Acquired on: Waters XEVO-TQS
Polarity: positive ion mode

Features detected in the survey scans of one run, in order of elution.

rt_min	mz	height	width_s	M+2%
2.12	164.041	8.1e6	22	-
2.12	179.666	7.1e6	10	-
2.12	147.519	6.8e6	16	-
2.12	145.661	6.2e6	59	-
2.12	146.174	6.1e6	20	-
2.12	179.730	5.9e6	14	-
2.12	145.725	5.6e6	18	-
2.12	180.051	5.6e6	16	-
2.12	221.995	5.6e6	10	-
2.12	268.420	5.1e6	63	-
2.12	179.794	5.0e6	16	-
2.12	61.317	4.0e6	12	-
2.12	222.315	3.9e6	10	-
2.12	55.552	3.6e6	18	-
2.12	60.612	3.4e6	10	-
2.12	178.193	3.4e6	55	-
2.12	162.568	3.3e6	10	-
2.12	56.385	3.3e6	8	-
2.12	83.028	3.3e6	12	-
2.12	238.068	3.2e6	16	-
2.12	270.405	3.2e6	39	-
2.12	279.690	3.1e6	31	-
2.12	174.095	3.0e6	53	-
2.12	182.292	3.0e6	20	-
2.12	237.876	2.9e6	24	-
2.12	150.208	2.8e6	16	-
2.12	178.129	2.8e6	8	-
2.12	280.523	2.6e6	18	-
2.12	172.174	2.6e6	18	-
2.12	148.095	2.4e6	20	-
2.12	147.647	2.3e6	14	-
2.16	179.410	4.9e7	16	-
2.16	162.056	1.5e7	73	-
2.16	162.120	1.5e7	67	-
2.16	161.735	1.2e7	112	-
2.16	173.519	1.0e7	14	-
2.16	233.906	7.7e6	69	-
2.16	163.977	7.5e6	51	-
2.16	164.297	7.2e6	41	-
2.16	144.252	5.9e6	12	-
2.16	198.814	5.1e6	22	-
2.16	189.208	3.4e6	14	-
2.16	234.418	3.3e6	33	-
2.16	253.244	3.0e6	18	-
2.16	184.469	2.9e6	22	-
2.16	196.700	2.9e6	16	-
2.16	189.336	2.6e6	18	-
2.16	174.159	2.3e6	12	-
2.16	142.651	2.2e6	18	-
2.19	235.891	8.0e6	94	-
2.19	476.517	5.6e6	16	-
2.19	235.442	4.3e6	102	-
2.19	476.837	3.6e6	16	-
2.23	337.255	4.0e6	12	-
2.23	235.378	3.9e6	10	-
2.26	140.154	8.5e6	14	-
2.26	267.396	2.8e6	31	-
2.26	250.747	2.8e6	35	-
2.29	140.090	8.9e6	16	-
2.29	140.026	8.5e6	12	-
2.29	270.149	6.1e6	90	-
2.29	476.709	4.5e6	16	-
2.29	184.021	4.1e6	10	-
2.29	233.393	4.0e6	18	-
2.29	252.924	2.8e6	27	-
2.29	199.838	2.1e6	10	-
2.33	453.467	6.7e7	10	-
2.33	453.083	6.5e7	10	-
2.33	453.339	6.3e7	10	-
2.33	453.403	6.2e7	10	-
2.33	452.827	4.0e7	10	-
2.33	511.154	2.2e7	8	-
2.33	452.763	2.1e7	12	-
2.33	511.410	2.1e7	10	-
2.33	511.282	2.0e7	8	-
2.33	454.556	2.0e7	8	-
2.33	511.539	2.0e7	8	-
2.33	511.346	1.9e7	8	-
2.33	475.364	1.8e7	12	-
2.33	474.916	1.8e7	8	-
2.33	511.603	1.7e7	10	-
2.33	475.492	1.6e7	10	-
2.33	475.428	1.6e7	8	-
2.33	511.026	1.6e7	10	-
2.33	511.090	1.6e7	10	-
2.33	511.731	1.4e7	8	-
2.33	454.684	1.3e7	8	-
2.33	511.795	1.2e7	10	-
2.33	510.834	1.0e7	14	-
2.33	475.876	1.0e7	10	-
2.33	475.940	7.3e6	14	-
2.33	476.068	6.2e6	18	-
2.33	512.179	6.2e6	8	-
2.33	269.509	3.9e6	31	-
2.36	453.211	7.7e7	10	-
2.36	453.275	7.4e7	10	-
2.36	453.147	7.3e7	10	-
2.36	453.019	6.6e7	10	-
2.36	453.595	6.2e7	10	-
2.36	453.531	6.1e7	10	-
2.36	452.955	5.8e7	10	-
2.36	452.891	5.5e7	10	-
2.36	453.659	5.5e7	10	-
2.36	453.723	4.5e7	10	-
2.36	453.787	4.0e7	8	-
2.36	453.915	3.1e7	10	-
2.36	453.979	2.8e7	8	-
2.36	454.043	2.5e7	8	-
2.36	511.218	2.4e7	10	-
2.36	454.171	2.3e7	8	-
2.36	454.364	2.3e7	8	-
2.36	454.107	2.3e7	8	-
2.36	454.299	2.3e7	8	-
2.36	475.236	2.2e7	8	-
2.36	454.492	2.2e7	10	-
2.36	511.474	2.2e7	8	-
2.36	475.108	2.1e7	8	-
2.36	475.044	2.0e7	8	-
2.36	510.962	1.9e7	8	-
2.36	475.556	1.9e7	8	-
2.36	474.980	1.9e7	8	-
2.36	511.667	1.7e7	8	-
2.36	454.620	1.7e7	8	-
2.36	475.684	1.5e7	8	-
2.36	510.898	1.4e7	10	-
2.36	475.812	1.3e7	10	-
2.36	511.923	1.3e7	8	-
2.36	454.748	1.1e7	8	-
2.36	511.987	1.1e7	8	-
2.36	511.859	1.1e7	8	-
2.36	475.748	1.1e7	14	-
2.36	512.051	9.7e6	8	-
2.36	476.004	8.1e6	18	-
2.40	225.837	7.5e6	10	-
2.40	233.585	6.5e6	82	-
2.40	178.129	3.3e6	16	-
2.40	158.021	2.6e6	41	-
2.43	59.139	3.8e7	16	-
2.43	59.075	3.7e7	14	-
2.43	59.715	3.0e7	14	-
2.43	60.036	2.9e7	16	-
2.43	59.331	2.8e7	16	-
2.43	58.627	2.6e7	14	-
2.43	58.563	2.1e7	16	-
2.43	59.587	1.9e7	16	-
2.43	144.381	1.8e7	37	-
2.43	59.523	1.6e7	16	-
2.43	58.499	1.4e7	14	-
2.43	161.927	1.3e7	71	-
2.43	161.799	1.3e7	69	-
2.43	162.312	1.1e7	59	-
2.43	161.543	1.0e7	57	-
2.43	162.376	9.5e6	16	-
2.43	55.873	9.1e6	16	-
2.43	225.901	8.4e6	10	-
2.43	226.477	8.3e6	10	-
2.43	181.587	7.7e6	14	-
2.43	56.001	7.6e6	12	-
2.43	225.965	7.6e6	10	-
2.43	234.290	7.5e6	43	-
2.43	55.937	6.5e6	14	-
2.43	180.115	6.3e6	16	-
2.43	221.995	5.8e6	10	-
2.43	166.987	5.8e6	12	-
2.43	222.187	5.5e6	8	-
2.43	144.252	5.4e6	12	-
2.43	146.110	5.3e6	16	-
2.43	222.251	4.2e6	8	-
2.43	178.257	4.2e6	33	-
2.43	60.804	4.2e6	8	-
2.43	147.583	3.8e6	51	-
2.43	166.794	3.6e6	16	-
2.43	60.868	3.4e6	12	-
2.43	227.630	3.1e6	18	-
2.43	167.435	3.1e6	14	-
2.43	110.695	2.8e6	22	-
2.43	237.940	2.6e6	33	-
2.43	174.031	2.4e6	31	-
2.46	58.947	3.5e7	14	-
2.46	59.972	2.7e7	14	-
2.46	145.469	2.1e7	16	-
2.46	161.992	1.4e7	45	-
2.46	144.316	9.6e6	14	-
2.46	226.221	9.3e6	14	-
2.46	226.542	9.2e6	10	-
2.46	226.029	8.8e6	12	-
2.46	226.349	8.6e6	10	-
2.46	226.285	8.5e6	12	-
2.46	226.093	8.5e6	10	-
2.46	226.157	7.9e6	10	-
2.46	226.606	7.8e6	14	-
2.46	179.602	7.8e6	16	-
2.46	226.413	7.0e6	14	-
2.46	161.479	6.9e6	73	-
2.46	225.773	6.2e6	16	-
2.46	179.922	5.6e6	20	-
2.46	167.371	5.0e6	12	-
2.46	226.670	5.0e6	14	-
2.46	166.923	4.8e6	10	-
2.46	144.188	4.6e6	10	-
